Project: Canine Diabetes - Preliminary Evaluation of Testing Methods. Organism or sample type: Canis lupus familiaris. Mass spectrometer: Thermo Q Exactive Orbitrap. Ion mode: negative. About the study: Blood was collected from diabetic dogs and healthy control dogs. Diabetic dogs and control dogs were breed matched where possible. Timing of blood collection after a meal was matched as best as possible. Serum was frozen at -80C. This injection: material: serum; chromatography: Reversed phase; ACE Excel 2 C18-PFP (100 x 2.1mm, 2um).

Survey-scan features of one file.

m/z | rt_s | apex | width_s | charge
533.7127 | 43 | 2.9e5 | 1 | -
494.8106 | 43 | 5.4e5 | 1 | -
146.9935 | 43 | 4.1e5 | 2 | -
233.0431 | 43 | 3.9e5 | 3 | -
183.0357 | 43 | 3.7e5 | 2 | -
216.6937 | 43 | 3.4e5 | 1 | -
271.0059 | 43 | 5.3e5 | 1 | -
376.8971 | 43 | 4.5e5 | 1 | -
353.0722 | 43 | 4.1e5 | 2 | -
343.0139 | 43 | 4.5e5 | 1 | -
132.0300 | 43 | 4.1e5 | 2 | -
160.0323 | 43 | 1.7e5 | 2 | -
214.7088 | 44 | 6.9e5 | 1 | -
275.0539 | 44 | 6.3e5 | 2 | -
219.0439 | 44 | 5.5e5 | 2 | -
391.0657 | 44 | 4.3e5 | 1 | -
186.9886 | 44 | 4.0e5 | 2 | -
111.0086 | 44 | 1.9e5 | 3 | -
283.0009 | 44 | 5.0e5 | 4 | -
100.0163 | 44 | 6.7e5 | 3 | -
157.0141 | 44 | 6.6e5 | 3 | -
355.0880 | 44 | 5.9e5 | 2 | -
247.0226 | 44 | 5.9e5 | 1 | -
285.0546 | 44 | 5.7e5 | 1 | -
160.0380 | 44 | 5.2e5 | 2 | -
375.0710 | 44 | 5.0e5 | 1 | -
233.0241 | 44 | 4.9e5 | 3 | -
85.0290 | 44 | 4.4e5 | 3 | -
115.0399 | 44 | 2.3e5 | 3 | -
204.0245 | 44 | 2.1e5 | 2 | -
214.0364 | 44 | 1.9e5 | 1 | -
149.0093 | 44 | 1.7e5 | 2 | -
141.0194 | 44 | 6.7e5 | 2 | -
245.0428 | 44 | 4.9e5 | 5 | -
240.0331 | 44 | 4.5e5 | 1 | -
235.0090 | 44 | 3.7e5 | 1 | -
286.0589 | 44 | 3.5e5 | 2 | -
150.0228 | 44 | 1.7e5 | 3 | -
243.0257 | 44 | 7.0e5 | 2 | -
555.1561 | 44 | 6.5e5 | 2 | -
205.0523 | 44 | 5.5e5 | 1 | -
187.0375 | 44 | 4.5e5 | 2 | -
166.0439 | 44 | 4.1e5 | 3 | -
205.0352 | 45 | 5.9e5 | 3 | -
256.9662 | 45 | 4.7e5 | 2 | -
167.9973 | 45 | 6.1e5 | 3 | -
447.0990 | 45 | 4.7e5 | 1 | -
409.0799 | 45 | 3.5e5 | 1 | -
554.1585 | 45 | 3.3e5 | 2 | -
201.0343 | 45 | 3.1e5 | 1 | -
179.0119 | 45 | 2.9e5 | 1 | -
162.0404 | 45 | 1.7e5 | 2 | -
410.0987 | 45 | 5.6e5 | 2 | -
136.0074 | 45 | 1.8e5 | 1 | -
547.1691 | 45 | 6.6e5 | 2 | -
140.9863 | 45 | 6.5e5 | 2 | -
447.0316 | 45 | 3.7e5 | 2 | -
449.0296 | 45 | 3.6e5 | 2 | -
185.0033 | 45 | 2.8e5 | 4 | -
403.0808 | 45 | 2.8e5 | 2 | -
152.9957 | 45 | 6.6e5 | 2 | -
381.0844 | 45 | 5.0e5 | 2 | -
79.9565 | 45 | 3.0e5 | 4 | -
128.0354 | 45 | 2.8e5 | 3 | -
242.0518 | 46 | 6.3e5 | 2 | -
217.1111 | 46 | 5.8e5 | 1 | -
204.0038 | 46 | 5.8e5 | 2 | -
305.0546 | 46 | 3.5e5 | 3 | -
168.9811 | 46 | 3.3e5 | 2 | -
275.0220 | 46 | 2.8e5 | 1 | -
225.9862 | 46 | 2.6e5 | 2 | -
350.0304 | 46 | 2.6e5 | 2 | -
84.9507 | 46 | 1.4e5 | 2 | -
351.0738 | 46 | 3.9e5 | 2 | -
252.0658 | 46 | 3.4e5 | 2 | -
167.0126 | 46 | 2.7e5 | 2 | -
300.0088 | 46 | 2.3e5 | 1 | -
205.0836 | 46 | 2.3e5 | 1 | -
263.0172 | 46 | 1.2e5 | 1 | -
90.0273 | 46 | 1.2e5 | 1 | -
297.0736 | 46 | 4.6e5 | 1 | -
294.0514 | 46 | 4.4e5 | 1 | -
171.0413 | 46 | 3.6e5 | 2 | -
250.0934 | 46 | 3.4e5 | 2 | -
170.9968 | 46 | 3.1e5 | 1 | -
352.0933 | 46 | 2.7e5 | 2 | -
206.0017 | 46 | 2.3e5 | 1 | -
303.0020 | 46 | 2.0e5 | 1 | -
81.9777 | 46 | 1.9e5 | 2 | -
160.0616 | 46 | 1.1e5 | 2 | -
156.8953 | 46 | 5.1e5 | 3 | -
258.0563 | 46 | 3.7e5 | 2 | -
131.9985 | 46 | 3.4e5 | 1 | -
187.0188 | 46 | 3.0e5 | 3 | -
302.0058 | 46 | 2.6e5 | 1 | -
100.9877 | 46 | 2.4e5 | 2 | -
71.0131 | 46 | 6.9e5 | 3 | -
166.0178 | 46 | 3.7e5 | 2 | -
196.0287 | 46 | 3.5e5 | 3 | -
144.8696 | 46 | 2.6e5 | 3 | -
162.0486 | 46 | 2.5e5 | 4 | -
313.0413 | 46 | 2.2e5 | 2 | -
204.9795 | 46 | 2.1e5 | 1 | -
321.0624 | 46 | 1.6e5 | 1 | -
279.9550 | 46 | 1.2e5 | 1 | -
187.1199 | 46 | 8.8e4 | 2 | -
233.0106 | 46 | 6.4e5 | 2 | -
221.9974 | 46 | 5.9e5 | 2 | -
287.9912 | 46 | 5.0e5 | 2 | -
285.9933 | 46 | 4.9e5 | 2 | -
224.8035 | 46 | 3.9e5 | 6 | -
394.1158 | 46 | 3.8e5 | 1 | -
188.0252 | 46 | 3.3e5 | 1 | -
343.0901 | 46 | 3.1e5 | 2 | -
172.0729 | 46 | 2.9e5 | 2 | -
226.8009 | 46 | 2.8e5 | 1 | -
354.1515 | 46 | 2.4e5 | 1 | -
146.8666 | 46 | 2.3e5 | 4 | -
212.0243 | 46 | 1.9e5 | 1 | -
258.0386 | 46 | 7.5e4 | 2 | -
254.0141 | 47 | 7.0e5 | 2 | -
278.0562 | 47 | 6.0e5 | 1 | -
202.0121 | 47 | 5.2e5 | 2 | -
292.0029 | 47 | 5.1e5 | 2 | -
166.0346 | 47 | 3.1e5 | 2 | -
223.9942 | 47 | 2.2e5 | 2 | -
152.0230 | 47 | 2.2e5 | 2 | -
349.1838 | 47 | 1.9e5 | 2 | -
247.0406 | 47 | 1.4e5 | 1 | -
283.9675 | 47 | 1.4e5 | 1 | -
429.1250 | 47 | 7.9e4 | 1 | -
138.8752 | 47 | 7.0e5 | 2 | -
290.0059 | 47 | 6.0e5 | 2 | -
136.8775 | 47 | 5.3e5 | 2 | -
182.9500 | 47 | 3.5e5 | 2 | -
280.1037 | 47 | 3.1e5 | 2 | -
469.0210 | 47 | 3.1e5 | 2 | -
175.0850 | 47 | 3.1e5 | 2 | -
216.9538 | 47 | 2.8e5 | 1 | -
116.0465 | 47 | 2.7e5 | 1 | -
304.9525 | 47 | 2.2e5 | 2 | -
348.9902 | 47 | 2.2e5 | 1 | -
140.8724 | 47 | 2.2e5 | 2 | -
350.0897 | 47 | 2.0e5 | 1 | -
335.0231 | 47 | 2.0e5 | 2 | -
218.0781 | 47 | 1.8e5 | 2 | -
350.9583 | 47 | 1.6e5 | 1 | -
272.0543 | 47 | 1.3e5 | 2 | -
347.9946 | 47 | 6.5e5 | 2 | -
198.8398 | 47 | 4.7e5 | 2 | -
164.8362 | 47 | 3.7e5 | 3 | -
194.9858 | 47 | 3.0e5 | 2 | -
435.0447 | 47 | 1.6e5 | 1 | -
336.9788 | 47 | 1.3e5 | 1 | -
294.0371 | 47 | 1.3e5 | 1 | -
371.1655 | 47 | 1.3e5 | 1 | -
227.0660 | 47 | 1.3e5 | 2 | -
437.0422 | 47 | 1.2e5 | 1 | -
294.0174 | 47 | 1.0e5 | 1 | -
366.9899 | 47 | 9.7e4 | 2 | -
114.0304 | 47 | 4.6e5 | 1 | -
318.7370 | 47 | 3.7e5 | 7 | -
154.9187 | 47 | 3.4e5 | 6 | -
286.0663 | 47 | 3.4e5 | 2 | -
346.0908 | 47 | 1.8e5 | 2 | -
190.8960 | 47 | 1.7e5 | 2 | -
204.9054 | 47 | 1.6e5 | 2 | -
366.0571 | 47 | 1.2e5 | 2 | -
384.0076 | 47 | 1.1e5 | 1 | -
260.1253 | 47 | 9.1e4 | 2 | -
196.8426 | 47 | 6.7e5 | 2 | -
148.9438 | 47 | 5.2e5 | 4 | -
264.0835 | 47 | 4.3e5 | 2 | -
237.0145 | 47 | 3.0e5 | 3 | -
342.1036 | 47 | 2.3e5 | 2 | -
247.0071 | 47 | 2.3e5 | 2 | -
323.9820 | 47 | 2.2e5 | 1 | -
284.9241 | 47 | 2.1e5 | 2 | -
228.8130 | 47 | 2.0e5 | 1 | -
125.0246 | 47 | 1.8e5 | 6 | -
288.7780 | 47 | 1.6e5 | 1 | -
154.9284 | 47 | 1.4e5 | 2 | -
272.9537 | 47 | 1.3e5 | 1 | -
206.9021 | 47 | 1.2e5 | 1 | -
78.9854 | 47 | 1.1e5 | 2 | -
132.9463 | 47 | 9.0e4 | 8 | -
225.9480 | 48 | 5.7e5 | 1 | -
253.8092 | 48 | 4.7e5 | 3 | -
225.0252 | 48 | 4.3e5 | 3 | -
238.9606 | 48 | 3.2e5 | 2 | -
181.0604 | 48 | 3.2e5 | 4 | -
431.1043 | 48 | 3.0e5 | 2 | -
333.0593 | 48 | 2.7e5 | 2 | -
236.9619 | 48 | 2.6e5 | 2 | -
88.9662 | 48 | 1.3e5 | 1 | -
200.8372 | 48 | 1.1e5 | 1 | -
227.9163 | 48 | 1.1e5 | 1 | -
344.0750 | 48 | 1.0e5 | 2 | -
283.1045 | 48 | 1.0e5 | 2 | -
118.9517 | 48 | 9.2e4 | 3 | -
134.0127 | 48 | 9.0e4 | 1 | -
166.0286 | 48 | 4.5e5 | 2 | -
201.8022 | 48 | 3.7e5 | 2 | -
188.0313 | 48 | 3.1e5 | 2 | -
155.0212 | 48 | 1.9e5 | 2 | -
436.0101 | 48 | 1.9e5 | 2 | -
166.8971 | 48 | 1.9e5 | 4 | -
230.8110 | 48 | 1.6e5 | 2 | -
74.9613 | 48 | 1.5e5 | 4 | -
193.8154 | 48 | 1.5e5 | 2 | -
271.0672 | 48 | 1.4e5 | 2 | -
332.1322 | 48 | 1.0e5 | 1 | -
252.9692 | 48 | 9.9e4 | 1 | -
353.8602 | 48 | 9.1e4 | 1 | -
371.8958 | 48 | 6.7e5 | 2 | -
276.7988 | 48 | 6.1e5 | 2 | -
244.0402 | 48 | 4.1e5 | 3 | -
112.0152 | 48 | 2.1e5 | 2 | -
246.8541 | 48 | 1.9e5 | 5 | -
156.0293 | 48 | 1.9e5 | 3 | -
351.0571 | 48 | 1.6e5 | 2 | -
485.1304 | 48 | 1.3e5 | 2 | -
250.9722 | 48 | 1.2e5 | 2 | -
242.8220 | 48 | 1.1e5 | 1 | -
487.1273 | 48 | 7.6e4 | 1 | -
140.0100 | 48 | 3.3e5 | 2 | -
119.9471 | 48 | 3.0e5 | 3 | -
266.9812 | 48 | 1.9e5 | 2 | -
341.9510 | 48 | 1.5e5 | 2 | -
253.0492 | 48 | 1.5e5 | 2 | -
269.0147 | 48 | 1.3e5 | 3 | -
224.8821 | 48 | 7.9e4 | 5 | -
636.1861 | 48 | 7.7e4 | 1 | -
544.2501 | 48 | 7.6e4 | 1 | -
97.0040 | 48 | 5.3e5 | 5 | -
216.9931 | 48 | 1.4e5 | 2 | -
289.0695 | 49 | 3.5e5 | 4 | 1
102.0558 | 49 | 2.3e5 | 3 | -
211.8824 | 49 | 1.6e5 | 2 | -
398.0933 | 49 | 1.3e5 | 3 | -
121.9440 | 49 | 1.1e5 | 3 | -
220.0324 | 49 | 1.0e5 | 2 | -
255.0143 | 49 | 1.0e5 | 2 | -
175.0721 | 49 | 9.9e4 | 3 | -
312.0895 | 49 | 7.7e4 | 1 | -
89.0095 | 49 | 2.0e5 | 7 | -
148.0250 | 49 | 9.1e4 | 3 | -
194.8923 | 49 | 2.7e5 | 5 | -
130.0227 | 49 | 2.4e5 | 3 | -
84.9507 | 49 | 2.1e5 | 3 | -
213.9848 | 49 | 7.4e4 | 1 | -
315.0790 | 49 | 7.2e4 | 1 | -
174.0458 | 49 | 5.2e5 | 2 | -
176.0427 | 49 | 3.9e5 | 2 | -
214.0389 | 49 | 2.2e5 | 3 | -
218.0245 | 49 | 2.0e5 | 2 | -
310.0772 | 49 | 1.7e5 | 3 | -
165.0338 | 49 | 1.4e5 | 2 | -
173.9652 | 49 | 1.3e5 | 3 | -
220.0225 | 49 | 8.6e4 | 2 | -
302.9973 | 49 | 7.8e4 | 2 | -
82.9536 | 49 | 6.3e5 | 3 | -
168.0336 | 49 | 4.0e5 | 2 | -
347.0747 | 49 | 1.5e5 | 5 | -
265.9810 | 49 | 1.5e5 | 2 | -
357.9169 | 49 | 1.2e5 | 3 | -
297.0464 | 49 | 1.2e5 | 3 | -
326.0914 | 49 | 9.2e4 | 2 | -
186.0714 | 49 | 8.6e4 | 1 | -
184.0744 | 50 | 2.8e5 | 2 | -
319.9997 | 50 | 2.7e5 | 2 | -
189.0879 | 50 | 2.7e5 | 2 | -
194.1031 | 50 | 2.2e5 | 2 | -
272.0445 | 50 | 2.1e5 | 2 | -
152.9864 | 50 | 1.9e5 | 2 | -
300.0394 | 50 | 1.5e5 | 3 | -
291.0329 | 50 | 1.0e5 | 3 | -
253.0200 | 50 | 1.0e5 | 3 | -
253.0570 | 50 | 9.4e4 | 2 | -
228.0547 | 50 | 1.8e5 | 2 | -
235.0095 | 50 | 1.8e5 | 3 | -
319.0799 | 50 | 1.2e5 | 2 | -
128.9805 | 50 | 1.1e5 | 22 | -
309.9615 | 50 | 1.1e5 | 2 | -
228.0645 | 50 | 9.4e4 | 2 | -
157.0117 | 50 | 2.7e5 | 2 | -
162.9774 | 50 | 2.0e5 | 2 | -
369.0672 | 50 | 1.7e5 | 7 | -
334.9241 | 50 | 8.7e4 | 5 | -
89.0754 | 50 | 7.5e4 | 2 | -
228.9963 | 50 | 6.6e5 | 3 | 1
273.1204 | 50 | 3.6e5 | 2 | 1
71.0132 | 50 | 3.3e5 | 10 | -
114.0196 | 50 | 3.2e5 | 4 | -
355.0881 | 50 | 1.7e5 | 7 | -
281.0509 | 50 | 1.4e5 | 3 | -
237.9922 | 50 | 1.4e5 | 2 | -
165.0767 | 50 | 1.2e5 | 2 | -
131.0100 | 50 | 1.2e5 | 2 | -
173.0071 | 50 | 9.3e4 | 2 | -
112.9715 | 50 | 7.8e4 | 2 | -
304.9817 | 50 | 7.3e4 | 2 | -
290.9738 | 50 | 1.8e5 | 3 | -
216.0101 | 50 | 1.3e5 | 2 | -
156.9159 | 50 | 1.1e5 | 4 | -
329.1087 | 50 | 8.3e4 | 3 | -
252.9070 | 50 | 7.7e4 | 4 | -
127.0512 | 51 | 1.4e5 | 4 | -
100.0401 | 51 | 1.1e5 | 2 | -
264.1092 | 51 | 9.3e4 | 3 | -
258.9237 | 51 | 8.6e4 | 4 | -
202.9694 | 51 | 8.2e4 | 22 | -
239.0408 | 51 | 2.4e5 | 3 | -
203.0672 | 51 | 1.6e5 | 3 | -
158.0458 | 51 | 1.6e5 | 2 | -
329.0725 | 51 | 1.3e5 | 2 | -
318.9917 | 51 | 1.2e5 | 4 | -
318.9690 | 51 | 7.8e4 | 2 | -
72.9925 | 51 | 6.0e5 | 27 | -
276.9576 | 51 | 4.2e5 | 2 | -
318.9317 | 51 | 3.2e5 | 5 | -
366.9892 | 51 | 2.9e5 | 2 | -
211.0281 | 51 | 2.4e5 | 3 | -
114.0560 | 51 | 2.0e5 | 2 | -
275.0537 | 51 | 1.6e5 | 3 | -
236.9708 | 51 | 1.5e5 | 2 | -
87.0032 | 51 | 1.5e5 | 2 | -
182.0492 | 51 | 8.8e4 | 2 | -
239.0770 | 51 | 8.8e4 | 2 | -
128.0466 | 51 | 8.5e4 | 2 | -
231.9552 | 51 | 7.9e4 | 4 | -
263.9810 | 51 | 7.6e4 | 2 | -
178.8841 | 51 | 2.1e5 | 7 | -
171.0425 | 51 | 1.1e5 | 3 | -
259.9858 | 51 | 9.6e4 | 3 | -
245.0056 | 51 | 9.2e4 | 2 | -
136.9325 | 51 | 8.1e4 | 4 | -
130.0147 | 51 | 1.8e5 | 13 | -
166.9244 | 51 | 1.3e5 | 5 | -
181.0715 | 51 | 1.2e5 | 3 | -
252.7778 | 51 | 9.8e4 | 3 | -
249.9573 | 51 | 8.3e4 | 3 | -
323.0730 | 52 | 4.6e5 | 3 | 1
312.9425 | 52 | 3.5e5 | 7 | -
208.9169 | 52 | 1.3e5 | 4 | -
255.0348 | 52 | 1.0e5 | 2 | -
132.9671 | 52 | 8.9e4 | 2 | -
224.8723 | 52 | 7.9e4 | 3 | -
255.0721 | 52 | 7.7e4 | 2 | -
431.1040 | 52 | 4.8e5 | 3 | -
182.0128 | 52 | 4.7e5 | 3 | -
387.1143 | 52 | 4.4e5 | 2 | 1
233.0776 | 52 | 4.4e5 | 3 | 1
377.0854 | 52 | 4.2e5 | 3 | 1
164.9271 | 52 | 3.8e5 | 5 | -
469.0210 | 52 | 2.6e5 | 2 | 1
271.0513 | 52 | 1.5e5 | 3 | -
143.0461 | 52 | 1.1e5 | 3 | -
280.9969 | 52 | 7.5e4 | 3 | -
159.0775 | 52 | 1.5e5 | 3 | -
341.1084 | 52 | 1.3e5 | 3 | -
142.9962 | 52 | 9.4e4 | 2 | -
439.0105 | 52 | 8.7e4 | 2 | -
194.9968 | 52 | 1.8e5 | 5 | -
216.9920 | 52 | 1.8e5 | 2 | -
173.0023 | 52 | 1.5e5 | 3 | -
401.0936 | 52 | 1.4e5 | 3 | -
247.0266 | 52 | 1.2e5 | 3 | -
432.1074 | 52 | 8.4e4 | 3 | 1
276.0659 | 53 | 3.2e5 | 3 | 1
287.0519 | 53 | 2.0e5 | 4 | 1
196.9104 | 53 | 1.6e5 | 8 | -
257.9729 | 53 | 8.2e4 | 3 | -
111.0198 | 53 | 1.0e5 | 4 | -
133.0810 | 53 | 2.5e5 | 2 | -
310.1256 | 53 | 1.2e5 | 2 | -
177.0040 | 53 | 1.1e5 | 3 | -
131.0593 | 53 | 8.8e4 | 3 | -
91.0586 | 53 | 7.7e4 | 2 | -
160.0615 | 54 | 5.6e5 | 2 | 1
261.1314 | 54 | 3.8e5 | 2 | -
242.0394 | 54 | 3.7e5 | 2 | -
297.1080 | 54 | 3.5e5 | 2 | 1
220.0574 | 54 | 2.9e5 | 2 | -
190.0179 | 54 | 2.4e5 | 3 | -
310.0528 | 54 | 2.2e5 | 2 | -
186.9553 | 54 | 1.8e5 | 3 | -
134.0282 | 54 | 1.5e5 | 2 | -
267.0720 | 54 | 9.4e4 | 4 | -
351.1270 | 54 | 8.8e4 | 2 | -
249.9912 | 54 | 7.9e4 | 3 | -
186.0884 | 54 | 7.9e4 | 3 | -
174.0520 | 54 | 7.6e4 | 2 | -
283.1136 | 54 | 2.9e5 | 2 | 1
260.0199 | 54 | 2.0e5 | 3 | -
364.0998 | 54 | 1.5e5 | 2 | 1
203.1037 | 54 | 1.4e5 | 2 | -
250.0108 | 54 | 7.5e4 | 3 | -
384.1622 | 54 | 2.5e5 | 2 | 1
224.0676 | 54 | 1.6e5 | 3 | -
